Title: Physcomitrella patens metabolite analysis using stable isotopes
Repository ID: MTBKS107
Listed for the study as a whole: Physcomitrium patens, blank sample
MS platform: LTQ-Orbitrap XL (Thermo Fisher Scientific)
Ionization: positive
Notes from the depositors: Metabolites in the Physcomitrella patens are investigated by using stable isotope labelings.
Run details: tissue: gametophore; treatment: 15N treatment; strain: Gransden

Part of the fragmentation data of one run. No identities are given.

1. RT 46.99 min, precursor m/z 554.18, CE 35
223.24 (4.7); 281.14 (4.2); 297.05 (1.8); 298.50 (3.8); 355.14 (5.0); 370.99 (100.0); 491.27 (5.3); 508.56 (1.8); 517.73 (3.3); 518.86 (33.6); 523.53 (2.2); 535.17 (14.4); 535.81 (16.4); 536.54 (36.2)

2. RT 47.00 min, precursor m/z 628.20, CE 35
191.03 (6.3); 207.09 (14.3); 223.14 (28.1); 266.96 (7.3); 297.04 (3.7); 355.18 (47.8); 371.02 (100.0); 429.04 (3.9); 445.04 (39.8); 592.22 (13.4); 592.83 (28.2); 609.03 (8.0); 609.69 (8.9); 610.44 (14.4)

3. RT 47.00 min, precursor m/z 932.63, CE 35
313.25 (30.1); 314.16 (12.8); 573.17 (12.4); 574.55 (20.6); 591.29 (59.9); 592.40 (100.0); 606.81 (8.4); 637.21 (13.5); 640.43 (10.0); 714.54 (12.1); 886.71 (7.7); 897.65 (8.1); 914.85 (17.4); 915.63 (26.9)

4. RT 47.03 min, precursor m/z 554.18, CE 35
223.21 (4.1); 333.63 (4.4); 355.11 (6.5); 370.93 (100.0); 410.46 (3.5); 433.21 (7.0); 491.16 (5.2); 508.50 (3.7); 517.52 (4.0); 518.77 (32.4); 523.56 (3.4); 534.39 (6.9); 535.56 (45.4); 536.42 (41.9)

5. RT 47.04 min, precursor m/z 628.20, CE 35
191.13 (5.7); 207.16 (28.7); 223.07 (37.1); 267.14 (11.0); 281.17 (4.9); 355.14 (51.5); 370.51 (15.1); 371.15 (100.0); 429.10 (7.4); 444.84 (49.0); 592.62 (47.5); 609.20 (10.4); 609.85 (18.7); 610.52 (13.0)

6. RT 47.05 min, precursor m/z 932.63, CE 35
313.21 (29.8); 515.36 (27.0); 573.59 (38.1); 574.43 (54.6); 591.31 (100.0); 592.36 (62.2); 681.50 (18.1); 682.46 (17.5); 694.81 (19.7); 783.49 (17.3); 851.22 (25.6); 897.36 (21.5); 914.56 (24.1); 915.70 (32.6)

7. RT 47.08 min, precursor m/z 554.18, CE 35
209.23 (2.9); 311.42 (2.9); 355.09 (6.7); 371.04 (100.0); 452.79 (2.7); 481.81 (2.7); 491.06 (3.3); 508.20 (4.2); 509.24 (3.5); 518.83 (28.0); 533.61 (4.8); 535.11 (12.4); 536.25 (63.0); 537.24 (3.6)

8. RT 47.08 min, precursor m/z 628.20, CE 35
190.96 (6.6); 207.09 (20.8); 223.12 (36.2); 240.34 (4.6); 267.13 (9.2); 355.08 (47.6); 370.48 (9.4); 371.10 (100.0); 429.09 (7.9); 444.99 (43.3); 592.02 (16.2); 592.73 (37.8); 609.51 (15.5); 610.28 (23.5)

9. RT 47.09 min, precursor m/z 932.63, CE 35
313.24 (73.8); 314.59 (27.3); 364.40 (28.6); 573.96 (36.5); 574.62 (100.0); 590.68 (48.6); 592.31 (98.5); 691.29 (43.6); 793.40 (33.3); 811.59 (27.7); 851.93 (43.2); 901.15 (35.5); 914.26 (40.4); 915.47 (75.7)

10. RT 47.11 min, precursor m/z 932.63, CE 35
313.30 (44.2); 317.23 (14.5); 335.28 (31.3); 551.24 (7.1); 573.49 (51.8); 590.81 (35.4); 591.61 (100.0); 636.08 (7.4); 675.56 (6.9); 735.06 (13.8); 827.28 (7.3); 868.33 (7.3); 885.76 (11.5); 913.93 (14.5)

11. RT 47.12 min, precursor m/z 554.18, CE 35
239.24 (2.5); 297.42 (3.3); 355.07 (10.9); 370.99 (100.0); 394.51 (2.4); 445.14 (4.5); 473.40 (2.7); 489.95 (3.7); 494.37 (2.9); 509.26 (4.8); 518.83 (33.6); 534.50 (4.2); 535.46 (35.0); 536.38 (52.7)

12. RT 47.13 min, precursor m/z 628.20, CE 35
190.93 (6.3); 207.14 (19.7); 223.11 (39.0); 267.19 (9.9); 355.08 (45.3); 370.42 (15.6); 371.12 (100.0); 429.12 (6.0); 444.98 (38.5); 592.11 (14.0); 592.74 (40.2); 608.99 (7.5); 609.79 (27.3); 610.59 (6.3)

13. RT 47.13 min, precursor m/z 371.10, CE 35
352.34 (1.7); 355.07 (100.0)

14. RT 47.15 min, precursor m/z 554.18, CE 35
355.20 (17.3); 369.68 (4.5); 370.99 (100.0); 375.48 (4.7); 417.46 (6.8); 473.39 (10.7); 491.03 (4.3); 507.58 (6.7); 508.66 (7.6); 518.79 (51.5); 534.70 (15.6); 535.49 (49.0); 536.40 (70.1); 537.20 (11.9)

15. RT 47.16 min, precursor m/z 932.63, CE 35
305.09 (10.9); 313.26 (66.4); 317.36 (17.9); 335.47 (45.0); 565.39 (10.2); 573.47 (74.9); 589.76 (20.6); 591.04 (100.0); 591.71 (39.4); 735.39 (13.0); 876.62 (16.6); 886.03 (15.8); 887.76 (13.1); 913.95 (22.4)

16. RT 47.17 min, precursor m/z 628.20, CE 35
191.04 (4.2); 207.02 (16.0); 223.07 (28.9); 267.11 (8.8); 355.09 (41.9); 371.04 (100.0); 375.36 (4.7); 388.49 (4.0); 429.07 (5.0); 444.96 (34.1); 592.06 (7.9); 592.83 (36.6); 609.12 (16.2); 610.12 (18.4)

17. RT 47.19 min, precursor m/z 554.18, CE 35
209.25 (3.2); 222.98 (3.4); 251.24 (3.9); 355.06 (9.9); 371.02 (100.0); 373.31 (3.4); 424.62 (3.4); 431.19 (3.1); 491.23 (7.2); 518.38 (18.6); 519.01 (11.1); 535.14 (18.8); 536.23 (65.4); 537.07 (4.2)

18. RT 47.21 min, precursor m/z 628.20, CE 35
191.10 (7.2); 207.11 (16.0); 223.06 (31.2); 267.16 (5.9); 285.08 (3.5); 297.02 (5.3); 355.10 (47.5); 370.96 (100.0); 429.15 (9.0); 444.95 (36.4); 592.58 (42.9); 608.82 (7.7); 609.96 (23.0); 611.01 (5.6)

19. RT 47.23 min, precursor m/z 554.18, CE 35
198.91 (6.1); 293.18 (4.1); 355.07 (12.3); 370.52 (16.4); 371.16 (100.0); 473.29 (4.1); 491.35 (4.1); 508.16 (5.7); 509.22 (10.6); 518.70 (34.4); 530.68 (5.0); 534.74 (8.1); 535.77 (56.9); 536.53 (51.1)

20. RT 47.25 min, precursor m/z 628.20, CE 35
191.05 (5.8); 207.11 (23.9); 223.07 (38.3); 267.13 (8.9); 297.15 (8.4); 355.11 (45.7); 370.90 (100.0); 429.13 (7.0); 445.00 (40.3); 591.55 (4.5); 592.68 (40.5); 609.10 (11.4); 610.12 (29.5); 610.87 (5.0)

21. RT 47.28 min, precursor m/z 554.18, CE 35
207.28 (3.5); 251.07 (2.9); 355.08 (2.8); 371.01 (100.0); 405.26 (2.5); 407.38 (2.3); 479.54 (4.6); 491.19 (5.0); 509.17 (5.6); 510.62 (2.5); 518.87 (38.1); 534.83 (6.4); 536.01 (76.5); 537.03 (4.6)

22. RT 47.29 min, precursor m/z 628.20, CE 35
207.13 (16.5); 223.03 (43.2); 240.49 (5.1); 267.17 (16.0); 355.09 (51.0); 370.49 (21.4); 371.13 (100.0); 428.96 (9.0); 444.84 (48.3); 592.01 (11.6); 592.64 (48.0); 609.07 (14.7); 609.73 (17.2); 610.42 (16.1)

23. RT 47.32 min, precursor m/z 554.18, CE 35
238.21 (2.2); 296.39 (2.0); 355.09 (4.6); 370.98 (100.0); 449.35 (2.4); 491.23 (9.8); 495.44 (2.5); 508.23 (3.3); 509.38 (3.6); 518.59 (20.8); 519.34 (4.6); 535.27 (28.6); 536.20 (38.2); 536.84 (9.1)

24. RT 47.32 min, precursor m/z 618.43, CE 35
221.14 (25.3); 225.18 (16.8); 233.20 (15.2); 255.30 (20.2); 270.18 (15.8); 383.24 (25.7); 414.29 (29.8); 490.36 (24.7); 525.57 (20.9); 567.49 (14.6); 581.80 (23.8); 582.45 (88.2); 599.45 (97.0); 600.52 (100.0)

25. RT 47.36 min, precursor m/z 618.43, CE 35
221.31 (18.6); 225.04 (15.1); 233.19 (15.4); 255.23 (21.0); 383.26 (22.3); 399.40 (13.5); 414.41 (25.9); 490.38 (25.2); 525.58 (25.7); 543.50 (15.9); 567.49 (13.4); 582.34 (95.9); 599.48 (100.0); 600.43 (91.1)

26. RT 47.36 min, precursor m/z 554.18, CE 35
311.53 (3.6); 371.02 (100.0); 442.17 (4.6); 453.33 (4.2); 467.85 (4.4); 473.23 (4.0); 490.99 (6.9); 508.27 (6.9); 509.05 (4.2); 518.83 (34.9); 522.94 (12.5); 535.52 (61.0); 536.25 (33.8); 544.58 (5.5)

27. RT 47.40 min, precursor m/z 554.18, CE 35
231.14 (3.8); 268.20 (4.2); 343.53 (4.5); 355.18 (5.4); 370.43 (15.6); 371.16 (100.0); 464.14 (4.4); 465.30 (6.7); 508.27 (9.7); 509.25 (12.8); 519.01 (20.7); 535.41 (41.9); 536.41 (54.5); 537.38 (7.6)

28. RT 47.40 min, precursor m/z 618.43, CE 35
221.27 (13.5); 225.30 (11.9); 233.23 (11.0); 255.32 (14.3); 337.38 (10.9); 383.23 (21.2); 414.33 (17.2); 490.52 (18.6); 525.55 (24.2); 543.44 (11.5); 581.61 (13.4); 582.40 (63.9); 599.49 (100.0); 600.42 (90.0)

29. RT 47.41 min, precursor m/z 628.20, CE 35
207.01 (21.2); 223.07 (29.8); 240.54 (3.9); 267.06 (11.2); 297.08 (3.7); 355.14 (48.4); 370.97 (100.0); 429.09 (4.2); 444.93 (39.5); 592.57 (32.1); 608.45 (4.5); 609.28 (14.6); 610.03 (18.6); 610.77 (4.5)

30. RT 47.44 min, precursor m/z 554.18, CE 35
354.95 (4.3); 371.00 (100.0); 444.75 (3.1); 455.51 (3.5); 491.43 (6.6); 505.47 (3.2); 509.25 (8.7); 510.15 (3.1); 518.32 (8.1); 519.02 (23.7); 534.07 (5.2); 535.53 (46.4); 536.39 (31.8); 537.18 (5.2)

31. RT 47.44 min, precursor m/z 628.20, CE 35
207.12 (19.6); 222.98 (34.9); 267.00 (8.7); 307.25 (4.4); 355.12 (44.5); 371.00 (100.0); 375.29 (5.2); 429.00 (9.5); 444.49 (10.6); 445.14 (32.8); 591.88 (4.9); 592.70 (38.9); 608.49 (4.5); 609.75 (25.6)

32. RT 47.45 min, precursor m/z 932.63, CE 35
313.34 (45.6); 335.39 (37.9); 517.90 (12.8); 573.60 (77.4); 576.44 (12.6); 590.96 (89.4); 591.59 (100.0); 713.41 (25.0); 735.53 (16.9); 752.37 (13.2); 886.69 (14.6); 891.64 (18.8); 896.56 (10.1); 914.34 (16.1)

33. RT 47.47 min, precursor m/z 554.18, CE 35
203.45 (2.6); 213.35 (3.6); 283.46 (2.9); 355.25 (6.8); 370.96 (100.0); 448.78 (2.1); 490.82 (3.6); 509.25 (4.6); 517.85 (2.4); 518.89 (28.6); 525.26 (2.6); 535.08 (7.2); 535.70 (17.7); 536.33 (28.8)

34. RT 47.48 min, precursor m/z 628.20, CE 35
191.04 (7.7); 207.18 (18.1); 223.01 (36.3); 267.13 (9.8); 296.89 (6.5); 355.19 (46.6); 370.96 (100.0); 388.84 (4.7); 429.05 (6.1); 444.98 (34.8); 591.96 (10.4); 592.78 (30.3); 609.22 (15.4); 610.20 (19.7)

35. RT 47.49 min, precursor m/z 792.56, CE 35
287.30 (4.2); 309.36 (39.3); 355.09 (5.4); 361.41 (11.5); 497.54 (3.6); 505.11 (3.9); 521.42 (4.0); 595.44 (17.0); 613.34 (100.0); 739.52 (5.5); 757.28 (18.5); 772.41 (6.3); 774.48 (12.5); 775.42 (3.7)

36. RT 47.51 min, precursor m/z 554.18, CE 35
223.15 (4.1); 298.39 (3.2); 355.21 (6.2); 363.36 (3.1); 365.43 (3.7); 370.99 (100.0); 491.29 (7.8); 505.29 (2.9); 507.95 (8.8); 509.06 (3.9); 518.88 (49.2); 535.85 (51.2); 536.57 (30.7); 537.35 (3.4)

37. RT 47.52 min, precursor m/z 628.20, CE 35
191.06 (5.1); 207.12 (15.5); 223.15 (40.5); 266.97 (6.2); 355.18 (45.5); 370.39 (7.3); 371.06 (100.0); 375.38 (4.3); 429.08 (4.1); 444.89 (37.0); 591.71 (7.1); 592.64 (38.4); 609.34 (10.0); 610.14 (21.5)

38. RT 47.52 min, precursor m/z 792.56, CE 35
281.26 (6.7); 309.41 (39.3); 341.19 (4.7); 361.20 (6.4); 373.14 (4.6); 431.28 (4.7); 503.44 (10.3); 504.97 (6.9); 595.37 (22.0); 613.34 (100.0); 756.45 (5.5); 757.41 (20.8); 774.52 (12.2); 775.48 (8.9)

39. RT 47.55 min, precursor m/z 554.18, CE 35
355.16 (6.4); 370.96 (100.0); 398.31 (3.0); 425.53 (4.6); 429.61 (3.4); 445.18 (3.7); 503.05 (2.8); 505.43 (3.0); 509.17 (7.5); 518.73 (44.9); 534.91 (8.4); 535.79 (30.4); 536.42 (47.1); 537.26 (5.2)

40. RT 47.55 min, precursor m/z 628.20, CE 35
191.05 (7.2); 207.06 (17.2); 223.14 (29.7); 267.02 (12.0); 296.86 (7.8); 355.07 (41.5); 370.40 (7.6); 371.06 (100.0); 429.03 (7.9); 445.04 (30.9); 592.33 (19.1); 592.98 (18.6); 609.15 (15.4); 610.10 (13.6)

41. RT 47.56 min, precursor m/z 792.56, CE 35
309.39 (48.0); 351.32 (3.4); 361.35 (8.3); 431.02 (6.1); 503.22 (5.1); 515.40 (4.0); 595.41 (25.0); 613.41 (100.0); 733.70 (3.9); 739.51 (3.9); 756.66 (5.4); 757.30 (9.0); 774.50 (9.7); 775.27 (4.6)

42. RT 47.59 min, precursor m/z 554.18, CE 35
223.04 (9.4); 251.13 (4.5); 257.02 (3.8); 370.47 (22.4); 371.10 (100.0); 399.18 (4.6); 441.44 (4.4); 445.18 (6.7); 491.25 (7.8); 517.36 (3.9); 518.85 (53.7); 535.45 (44.7); 536.34 (54.8); 537.37 (4.8)

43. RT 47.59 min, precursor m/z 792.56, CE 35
287.19 (3.5); 309.37 (23.7); 361.40 (9.0); 447.20 (3.4); 505.09 (5.1); 510.18 (3.0); 521.49 (3.2); 529.33 (5.3); 595.63 (22.1); 613.40 (100.0); 756.61 (3.7); 757.51 (8.8); 774.06 (4.9); 774.84 (6.5)

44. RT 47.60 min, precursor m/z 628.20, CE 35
190.98 (6.1); 207.17 (24.7); 223.18 (39.0); 240.45 (6.0); 267.22 (5.2); 355.04 (46.8); 370.41 (12.1); 371.07 (100.0); 388.71 (8.4); 428.94 (8.0); 445.02 (49.1); 592.60 (54.2); 609.53 (34.8); 610.57 (16.4)

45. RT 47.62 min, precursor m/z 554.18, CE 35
241.03 (5.0); 355.21 (6.3); 370.96 (100.0); 397.88 (3.2); 409.45 (2.9); 473.01 (6.8); 509.26 (7.0); 517.49 (3.4); 518.89 (33.5); 522.90 (3.1); 535.27 (42.2); 536.20 (69.7); 536.90 (3.1); 544.69 (2.7)

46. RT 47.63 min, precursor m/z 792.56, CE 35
269.21 (4.6); 287.22 (10.9); 309.30 (47.6); 361.37 (7.1); 447.00 (10.3); 481.34 (5.5); 521.43 (4.7); 595.37 (8.0); 612.96 (14.8); 613.60 (100.0); 739.62 (10.2); 756.53 (7.7); 757.57 (13.5); 774.80 (11.5)

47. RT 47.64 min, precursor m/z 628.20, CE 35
191.04 (5.6); 207.13 (16.7); 223.03 (30.0); 267.13 (5.8); 307.44 (5.9); 320.46 (4.1); 355.01 (34.7); 371.00 (100.0); 444.44 (4.9); 445.09 (35.9); 592.00 (12.4); 592.79 (32.3); 609.64 (22.0); 610.55 (9.7)

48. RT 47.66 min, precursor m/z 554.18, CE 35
223.22 (3.6); 297.14 (3.3); 355.11 (5.3); 370.96 (100.0); 395.41 (1.8); 491.41 (6.5); 493.25 (1.6); 508.41 (2.2); 509.20 (2.1); 518.33 (10.4); 519.06 (16.9); 534.79 (4.7); 535.71 (40.9); 536.45 (32.2)

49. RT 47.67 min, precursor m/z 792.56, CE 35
281.31 (4.0); 287.33 (2.8); 309.24 (31.7); 327.29 (2.9); 361.36 (4.3); 491.63 (2.1); 511.42 (2.1); 595.41 (9.3); 612.80 (8.0); 613.51 (100.0); 756.98 (9.9); 757.61 (7.4); 773.23 (2.2); 774.53 (8.2)

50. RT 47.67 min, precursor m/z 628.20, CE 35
191.06 (6.6); 207.14 (18.2); 223.10 (34.9); 267.14 (6.5); 281.09 (5.2); 297.02 (4.0); 307.44 (3.9); 355.14 (45.2); 370.96 (100.0); 445.01 (34.6); 592.67 (41.6); 608.87 (10.6); 609.92 (25.5); 610.64 (8.6)

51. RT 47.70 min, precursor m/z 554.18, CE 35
176.21 (4.7); 223.08 (4.9); 325.40 (4.9); 355.07 (8.5); 370.94 (100.0); 424.52 (4.6); 491.43 (5.6); 508.31 (5.8); 509.13 (5.1); 518.36 (18.9); 519.03 (43.0); 534.70 (12.3); 535.71 (54.0); 536.45 (49.9)

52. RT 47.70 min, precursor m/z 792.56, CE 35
269.55 (4.9); 287.41 (8.7); 309.29 (26.9); 361.35 (17.6); 371.13 (10.3); 428.98 (6.5); 503.73 (5.0); 595.44 (24.3); 613.51 (100.0); 742.89 (5.1); 757.40 (17.1); 773.97 (5.8); 774.78 (5.4); 775.45 (7.3)

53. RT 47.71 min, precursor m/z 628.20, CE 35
207.10 (16.6); 223.13 (44.9); 267.08 (7.8); 281.06 (6.6); 296.97 (5.4); 355.14 (46.9); 371.00 (100.0); 388.81 (4.8); 429.03 (5.9); 444.89 (48.5); 592.33 (25.9); 592.97 (13.4); 609.43 (30.1); 610.28 (15.9)

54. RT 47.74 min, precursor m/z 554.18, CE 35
349.18 (4.7); 370.90 (100.0); 389.38 (4.4); 449.04 (5.4); 453.45 (4.2); 473.39 (5.8); 491.36 (4.9); 508.50 (5.9); 509.18 (13.1); 517.45 (4.4); 518.71 (40.9); 523.10 (4.3); 535.28 (31.8); 536.35 (47.1)

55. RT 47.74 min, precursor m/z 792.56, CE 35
281.23 (6.5); 309.35 (41.5); 311.43 (6.8); 359.41 (6.1); 361.31 (8.6); 431.19 (6.5); 521.64 (6.3); 523.42 (9.2); 595.47 (19.2); 612.94 (19.6); 613.55 (100.0); 757.30 (26.0); 773.90 (17.1); 774.72 (6.4)

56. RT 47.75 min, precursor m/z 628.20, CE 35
191.13 (6.4); 207.05 (15.6); 223.01 (34.8); 267.10 (10.1); 355.12 (38.9); 370.94 (100.0); 388.94 (5.3); 444.20 (4.8); 445.03 (41.2); 592.10 (10.1); 592.83 (32.0); 608.86 (9.3); 609.57 (16.1); 610.34 (14.8)

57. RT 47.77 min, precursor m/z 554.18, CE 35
185.07 (2.8); 223.23 (3.2); 354.93 (8.2); 371.03 (100.0); 400.31 (2.7); 425.31 (3.0); 444.99 (3.7); 490.50 (3.4); 491.30 (5.7); 517.45 (3.2); 518.89 (40.8); 535.16 (23.0); 536.15 (63.1); 537.19 (3.4)

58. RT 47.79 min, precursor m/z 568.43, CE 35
173.21 (3.9); 185.18 (3.3); 197.30 (5.5); 209.22 (4.0); 223.15 (4.2); 323.31 (4.0); 337.53 (6.8); 338.22 (45.8); 370.94 (13.9); 429.14 (7.6); 430.30 (9.7); 458.24 (5.1); 476.31 (100.0); 550.48 (7.8)

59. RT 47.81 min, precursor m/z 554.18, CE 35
185.21 (8.5); 223.12 (11.6); 227.32 (7.0); 265.25 (4.0); 326.67 (3.8); 354.88 (5.5); 371.06 (97.1); 463.42 (4.5); 491.21 (9.2); 508.57 (9.2); 518.74 (39.0); 535.04 (28.0); 536.16 (100.0); 537.27 (6.3)

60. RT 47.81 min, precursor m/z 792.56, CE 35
280.90 (3.9); 282.32 (3.6); 287.40 (4.4); 309.36 (31.0); 341.07 (3.9); 361.35 (9.2); 371.15 (5.3); 521.50 (5.6); 595.50 (24.0); 612.34 (5.5); 613.54 (100.0); 756.97 (3.9); 773.85 (6.6); 774.70 (8.7)

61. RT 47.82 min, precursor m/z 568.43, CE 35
185.21 (3.4); 197.23 (5.4); 209.25 (3.9); 211.30 (4.2); 237.32 (3.3); 337.59 (7.3); 338.32 (40.6); 370.92 (14.6); 415.43 (3.5); 429.37 (5.4); 430.37 (9.2); 458.41 (4.5); 476.25 (100.0); 550.37 (5.3)

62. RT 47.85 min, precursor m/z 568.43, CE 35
175.24 (3.3); 183.21 (3.7); 187.29 (3.9); 197.17 (4.6); 209.25 (3.8); 223.21 (3.3); 338.17 (56.2); 370.97 (13.9); 429.49 (6.5); 430.41 (9.9); 458.32 (4.2); 475.69 (7.0); 476.37 (100.0); 550.42 (7.3)

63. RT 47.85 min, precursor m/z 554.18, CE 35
298.50 (4.9); 355.02 (6.4); 365.66 (5.0); 371.00 (100.0); 489.79 (4.1); 491.40 (11.1); 493.51 (5.5); 507.91 (6.1); 508.69 (7.6); 509.39 (6.4); 518.63 (24.4); 519.23 (8.6); 535.28 (32.7); 536.26 (89.9)

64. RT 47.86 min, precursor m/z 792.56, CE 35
281.28 (4.1); 287.33 (9.4); 309.27 (36.3); 355.09 (3.2); 361.22 (13.9); 445.41 (4.1); 504.90 (4.2); 521.52 (6.6); 595.34 (20.0); 596.04 (4.7); 613.45 (100.0); 757.38 (12.0); 773.79 (6.9); 774.82 (10.7)

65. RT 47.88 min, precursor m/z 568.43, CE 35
171.26 (2.8); 197.19 (4.5); 209.19 (4.3); 223.21 (3.2); 277.20 (3.0); 323.27 (3.1); 337.65 (6.4); 338.28 (47.5); 370.97 (11.3); 429.38 (5.8); 430.31 (10.7); 458.43 (5.2); 476.28 (100.0); 550.42 (6.0)

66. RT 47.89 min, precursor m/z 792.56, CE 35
281.10 (3.9); 287.23 (3.0); 309.29 (30.6); 361.33 (7.4); 431.28 (4.1); 502.90 (4.7); 529.35 (3.6); 595.49 (20.2); 613.47 (100.0); 651.67 (3.5); 757.13 (7.9); 772.91 (3.8); 774.10 (9.1); 774.98 (14.0)

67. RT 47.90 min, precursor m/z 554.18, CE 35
355.18 (6.9); 371.00 (100.0); 437.25 (2.7); 490.41 (3.1); 491.35 (2.7); 494.56 (2.6); 497.50 (2.9); 506.46 (2.6); 508.31 (8.4); 518.59 (17.4); 519.21 (10.6); 523.27 (3.5); 535.65 (44.0); 536.43 (25.5)

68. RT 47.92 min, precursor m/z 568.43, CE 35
171.20 (3.1); 185.31 (3.8); 197.30 (6.7); 209.16 (4.3); 211.19 (3.0); 323.47 (3.3); 337.60 (7.9); 338.31 (44.3); 370.95 (9.1); 429.51 (7.1); 430.31 (9.7); 458.38 (5.1); 476.27 (100.0); 550.40 (6.6)

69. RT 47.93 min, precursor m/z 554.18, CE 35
298.42 (4.3); 327.32 (3.7); 355.06 (8.9); 370.97 (100.0); 376.17 (3.2); 413.46 (4.2); 424.74 (3.1); 425.51 (3.2); 452.34 (3.6); 473.34 (4.6); 518.71 (27.7); 535.39 (39.3); 536.32 (52.5); 538.27 (3.5)

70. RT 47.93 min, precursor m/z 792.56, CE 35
287.27 (3.8); 309.29 (32.7); 357.48 (3.2); 361.30 (6.8); 373.13 (2.7); 422.30 (2.6); 446.31 (2.3); 521.42 (6.6); 595.54 (17.5); 613.38 (100.0); 757.17 (10.6); 773.54 (2.3); 774.56 (17.3); 775.66 (3.7)

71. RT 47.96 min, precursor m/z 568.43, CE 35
183.04 (3.3); 185.19 (3.7); 197.15 (5.1); 209.27 (5.7); 223.17 (3.3); 277.26 (2.9); 323.26 (2.9); 338.15 (54.6); 371.08 (7.1); 429.52 (5.6); 430.42 (8.4); 458.33 (4.2); 476.27 (100.0); 550.28 (7.2)

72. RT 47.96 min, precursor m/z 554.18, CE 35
223.09 (3.2); 226.79 (3.9); 349.23 (3.1); 355.14 (3.1); 371.01 (100.0); 425.35 (3.5); 490.40 (5.8); 491.13 (3.8); 508.74 (3.9); 518.08 (7.5); 518.91 (20.0); 532.86 (3.3); 535.48 (36.5); 536.39 (32.9)

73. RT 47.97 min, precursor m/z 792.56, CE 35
287.33 (5.3); 307.36 (5.9); 309.36 (32.6); 311.47 (5.9); 361.40 (10.3); 521.53 (7.6); 592.33 (4.5); 595.42 (21.8); 611.78 (5.1); 612.83 (13.1); 613.53 (100.0); 757.47 (17.7); 774.43 (13.3); 775.18 (7.0)

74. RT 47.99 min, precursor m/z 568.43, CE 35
183.24 (3.7); 185.21 (3.6); 187.29 (3.2); 197.20 (6.1); 209.23 (4.7); 223.23 (3.2); 323.33 (3.8); 338.22 (58.0); 371.02 (6.2); 429.43 (5.8); 430.33 (9.3); 458.30 (4.6); 476.23 (100.0); 550.45 (6.8)

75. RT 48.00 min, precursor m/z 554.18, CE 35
227.42 (4.5); 310.30 (3.5); 334.32 (2.8); 355.10 (10.4); 371.08 (100.0); 377.13 (3.1); 413.43 (2.7); 429.39 (2.9); 478.72 (4.1); 508.94 (6.7); 518.81 (23.3); 535.47 (35.4); 536.32 (52.3); 537.30 (5.0)

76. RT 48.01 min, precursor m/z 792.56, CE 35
269.27 (4.0); 287.33 (5.2); 309.32 (30.1); 361.31 (14.6); 447.28 (3.7); 471.34 (3.4); 475.55 (3.6); 521.66 (3.6); 595.50 (15.3); 613.45 (100.0); 757.20 (11.5); 773.79 (4.1); 774.53 (6.8); 775.35 (4.2)

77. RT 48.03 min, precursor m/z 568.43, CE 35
183.08 (3.4); 185.29 (3.3); 187.15 (3.1); 197.24 (4.8); 209.19 (5.2); 237.29 (3.0); 323.24 (3.8); 338.24 (50.6); 371.07 (6.4); 429.38 (5.4); 430.37 (10.3); 458.28 (4.7); 476.27 (100.0); 550.22 (5.6)

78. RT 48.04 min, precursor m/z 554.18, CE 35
214.27 (7.5); 227.30 (9.7); 319.10 (5.5); 350.36 (4.7); 355.32 (7.1); 370.93 (100.0); 398.20 (5.2); 423.29 (5.6); 424.15 (5.2); 453.45 (4.8); 491.38 (7.8); 518.88 (31.9); 535.48 (52.4); 536.37 (43.2)

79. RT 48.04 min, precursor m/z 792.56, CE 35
269.43 (3.6); 281.20 (6.0); 309.27 (28.6); 361.45 (13.1); 429.14 (3.6); 503.30 (3.7); 503.93 (4.5); 505.19 (4.6); 521.21 (8.1); 595.46 (16.0); 613.41 (100.0); 757.50 (13.9); 774.34 (8.5); 775.14 (7.0)

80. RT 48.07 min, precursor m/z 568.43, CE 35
185.24 (2.7); 197.19 (5.2); 209.24 (5.4); 211.27 (3.3); 223.19 (2.7); 237.06 (2.8); 323.27 (4.2); 338.17 (54.1); 371.14 (6.9); 429.50 (6.4); 430.33 (8.1); 458.44 (5.0); 476.27 (100.0); 550.43 (5.9)

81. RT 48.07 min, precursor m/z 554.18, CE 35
296.27 (4.4); 297.03 (4.2); 346.45 (4.2); 354.80 (10.5); 371.03 (100.0); 386.81 (4.9); 430.24 (5.2); 473.25 (6.2); 491.10 (5.0); 508.48 (6.9); 518.78 (28.4); 535.39 (45.7); 536.43 (47.7); 537.41 (5.6)

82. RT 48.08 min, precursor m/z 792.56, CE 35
281.10 (4.4); 301.51 (4.1); 309.32 (32.8); 355.22 (4.9); 361.42 (13.9); 455.50 (4.6); 459.63 (4.0); 520.88 (5.8); 595.50 (15.0); 613.42 (100.0); 756.87 (7.9); 757.55 (8.1); 773.99 (11.3); 774.91 (17.5)

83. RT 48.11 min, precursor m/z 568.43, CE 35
197.24 (4.0); 209.25 (3.8); 211.31 (2.8); 223.23 (2.7); 225.29 (3.7); 265.25 (2.6); 323.36 (3.8); 338.24 (51.6); 371.01 (9.0); 429.47 (6.7); 430.35 (8.9); 458.28 (4.4); 476.24 (100.0); 550.34 (4.2)

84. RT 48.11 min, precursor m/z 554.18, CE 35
227.06 (8.8); 355.18 (9.5); 370.95 (100.0); 374.21 (6.9); 400.45 (7.7); 491.11 (20.3); 497.48 (6.9); 508.95 (9.8); 518.28 (11.6); 519.02 (23.2); 534.86 (8.3); 535.50 (43.2); 536.16 (62.4); 536.89 (18.0)

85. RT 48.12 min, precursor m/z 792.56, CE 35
269.13 (4.2); 281.17 (2.9); 285.14 (3.0); 287.22 (6.3); 309.28 (20.4); 361.47 (14.6); 372.98 (3.8); 504.08 (4.3); 521.57 (4.6); 595.50 (15.2); 612.85 (5.5); 613.47 (100.0); 757.37 (8.1); 774.17 (17.2)

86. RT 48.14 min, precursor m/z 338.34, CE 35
149.12 (5.0); 150.23 (3.7); 212.27 (3.9); 226.28 (3.3); 227.29 (4.6); 240.12 (3.6); 241.36 (4.2); 255.32 (6.1); 269.27 (4.7); 283.35 (4.9); 303.46 (18.1); 304.38 (74.0); 321.40 (26.7); 322.31 (100.0)

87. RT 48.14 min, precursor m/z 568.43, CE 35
175.13 (3.1); 185.24 (3.8); 197.28 (5.8); 209.03 (5.6); 211.32 (3.3); 223.23 (3.4); 338.19 (57.1); 371.15 (5.2); 415.27 (3.0); 429.62 (7.7); 430.37 (8.0); 458.50 (5.1); 476.22 (100.0); 550.41 (6.2)

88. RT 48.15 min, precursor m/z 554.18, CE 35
209.34 (4.0); 237.38 (4.1); 355.13 (7.4); 370.97 (100.0); 422.35 (5.3); 431.29 (6.7); 491.15 (6.5); 508.46 (3.7); 518.09 (4.7); 519.06 (25.2); 534.33 (3.8); 535.46 (28.3); 536.17 (36.3); 537.14 (6.3)

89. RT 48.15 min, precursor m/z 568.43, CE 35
185.30 (4.1); 197.25 (6.0); 198.20 (4.7); 209.26 (5.0); 337.62 (4.5); 338.33 (31.3); 339.30 (39.0); 371.98 (6.3); 430.40 (8.5); 431.25 (11.5); 459.29 (4.8); 476.43 (48.3); 477.37 (100.0); 551.41 (9.4)

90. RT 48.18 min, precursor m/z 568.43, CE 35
183.31 (3.3); 185.15 (3.3); 187.29 (3.7); 197.19 (5.3); 209.28 (4.0); 211.25 (3.4); 323.32 (4.3); 338.25 (58.0); 371.01 (5.2); 429.40 (6.4); 430.31 (9.9); 458.28 (4.1); 476.22 (100.0); 550.39 (5.9)

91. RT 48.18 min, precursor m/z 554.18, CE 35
224.36 (6.5); 305.38 (6.0); 346.48 (11.8); 371.03 (100.0); 401.37 (8.5); 453.55 (6.8); 491.33 (6.6); 497.43 (6.7); 509.32 (10.6); 518.31 (9.9); 519.04 (20.3); 535.39 (64.1); 536.31 (74.2); 537.27 (10.8)
